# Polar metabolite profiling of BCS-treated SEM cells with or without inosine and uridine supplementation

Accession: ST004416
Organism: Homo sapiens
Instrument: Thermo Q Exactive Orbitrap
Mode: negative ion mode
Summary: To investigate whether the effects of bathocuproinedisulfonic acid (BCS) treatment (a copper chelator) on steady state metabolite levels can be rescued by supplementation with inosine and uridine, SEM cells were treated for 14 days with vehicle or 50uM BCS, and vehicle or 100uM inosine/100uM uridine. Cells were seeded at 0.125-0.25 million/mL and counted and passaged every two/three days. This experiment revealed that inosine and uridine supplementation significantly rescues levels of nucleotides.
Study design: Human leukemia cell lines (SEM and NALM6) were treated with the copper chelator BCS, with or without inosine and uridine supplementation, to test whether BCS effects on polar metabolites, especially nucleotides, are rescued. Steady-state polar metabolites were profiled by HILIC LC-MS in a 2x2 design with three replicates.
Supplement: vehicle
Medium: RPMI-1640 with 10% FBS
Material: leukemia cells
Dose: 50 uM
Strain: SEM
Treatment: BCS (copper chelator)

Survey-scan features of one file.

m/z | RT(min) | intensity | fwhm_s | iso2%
96.960 | 2.74 | 1.9e5 | 9 | -
158.128 | 2.74 | 1.6e5 | 13 | -
379.054 | 2.74 | 1.4e5 | 9 | -
169.009 | 2.74 | 1.2e5 | 9 | -
84.009 | 2.74 | 9.8e4 | 9 | -
181.993 | 2.76 | 2.8e5 | 28 | -
322.981 | 2.76 | 1.6e5 | 8 | -
145.016 | 2.76 | 1.4e5 | 9 | -
461.907 | 2.78 | 4.1e5 | 14 | -
397.947 | 2.78 | 3.4e5 | 22 | -
353.049 | 2.80 | 1.2e6 | 14 | -
366.970 | 2.80 | 5.5e5 | 20 | -
135.987 | 2.80 | 5.0e5 | 9 | -
734.009 | 2.80 | 2.5e5 | 14 | -
113.026 | 2.80 | 1.5e5 | 12 | -
446.971 | 2.82 | 4.7e5 | 32 | -
228.023 | 2.82 | 2.4e5 | 16 | -
122.008 | 2.82 | 2.3e5 | 26 | -
419.064 | 2.82 | 2.0e5 | 9 | -
166.016 | 2.82 | 1.9e5 | 17 | -
279.992 | 2.82 | 1.2e5 | 7 | -
200.003 | 2.82 | 1.2e5 | 9 | -
144.032 | 2.82 | 1.1e5 | 9 | -
123.010 | 2.84 | 8.0e5 | 6 | -
152.986 | 2.84 | 3.6e5 | 6 | -
99.009 | 2.84 | 2.5e5 | 52 | -
442.932 | 2.84 | 1.7e5 | 9 | -
122.996 | 2.84 | 1.7e5 | 9 | -
85.029 | 2.84 | 1.4e5 | 9 | -
151.052 | 2.84 | 1.2e5 | 5 | -
83.014 | 2.86 | 1.3e6 | 8 | -
101.025 | 2.86 | 2.1e5 | 9 | -
176.040 | 2.86 | 1.5e5 | 14 | -
165.993 | 2.86 | 1.2e5 | 20 | -
462.900 | 2.86 | 1.2e5 | 9 | -
201.973 | 2.86 | 1.1e5 | 8 | -
151.965 | 2.88 | 8.8e5 | 17 | -
152.973 | 2.88 | 8.4e5 | 24 | -
172.959 | 2.88 | 2.9e5 | 12 | -
166.055 | 2.90 | 4.3e5 | 48 | -
490.881 | 2.90 | 3.4e5 | 7 | -
94.995 | 2.90 | 3.1e5 | 17 | -
169.989 | 2.94 | 1.8e5 | 6 | -
854.887 | 2.96 | 1.1e6 | 15 | 32
170.011 | 2.96 | 5.1e5 | 10 | -
106.737 | 2.96 | 4.1e5 | 12 | -
290.957 | 2.96 | 3.2e5 | 9 | -
137.037 | 2.96 | 2.8e5 | 12 | -
117.057 | 2.96 | 1.7e5 | 13 | -
430.928 | 2.97 | 1.1e6 | 22 | -
340.953 | 2.97 | 8.8e5 | 22 | -
150.987 | 2.97 | 3.4e5 | 3 | -
231.955 | 2.97 | 3.3e5 | 9 | -
291.949 | 2.97 | 2.7e5 | 8 | -
139.990 | 2.99 | 1.6e6 | 5 | -
190.971 | 2.99 | 6.3e5 | 7 | -
136.995 | 2.99 | 3.5e5 | 16 | -
153.008 | 3.01 | 7.9e5 | 22 | -
212.966 | 3.01 | 7.8e5 | 11 | -
294.960 | 3.03 | 1.5e6 | 31 | -
141.956 | 3.03 | 6.8e5 | 16 | -
887.565 | 3.03 | 6.5e5 | 6 | -
455.971 | 3.03 | 4.4e5 | 8 | -
144.960 | 3.03 | 3.1e5 | 13 | -
364.986 | 3.05 | 1.2e6 | 15 | -
127.973 | 3.05 | 1.1e6 | 10 | -
129.021 | 3.05 | 5.4e5 | 60 | -
367.971 | 3.05 | 3.8e5 | 13 | -
153.989 | 3.07 | 6.1e5 | 14 | -
244.009 | 3.07 | 4.5e5 | 9 | -
128.965 | 3.09 | 1.4e6 | 34 | -
381.970 | 3.11 | 1.0e6 | 13 | -
230.947 | 3.13 | 1.6e6 | 28 | -
114.970 | 3.15 | 1.7e6 | 24 | -
170.959 | 3.15 | 1.5e6 | 40 | -
153.989 | 3.15 | 1.4e6 | 14 | -
257.951 | 3.15 | 1.2e6 | 7 | -
180.013 | 3.15 | 1.0e6 | 11 | -
261.990 | 3.15 | 9.2e5 | 6 | -
135.031 | 3.15 | 8.2e5 | 9 | -
229.954 | 3.15 | 7.8e5 | 16 | -
88.106 | 3.15 | 7.4e5 | 7 | -
218.104 | 3.17 | 1.5e6 | 26 | -
278.984 | 3.17 | 1.3e6 | 7 | -
156.967 | 3.17 | 1.0e6 | 20 | -
319.970 | 3.19 | 1.3e6 | 9 | -
261.958 | 3.20 | 9.2e5 | 24 | -
395.015 | 3.22 | 1.6e6 | 11 | -
257.939 | 3.22 | 1.2e6 | 8 | -
339.961 | 3.22 | 1.1e6 | 22 | -
92.014 | 3.22 | 7.4e5 | 22 | -
167.989 | 3.24 | 1.3e6 | 25 | -
139.030 | 3.24 | 1.2e6 | 9 | -
80.980 | 3.24 | 8.1e5 | 13 | -
171.997 | 3.28 | 1.1e6 | 13 | -
202.014 | 3.34 | 1.4e6 | 20 | -
147.016 | 3.34 | 9.0e5 | 14 | -
197.007 | 3.36 | 1.2e6 | 14 | -
151.995 | 3.36 | 1.1e6 | 23 | -
176.019 | 3.36 | 9.9e5 | 9 | -
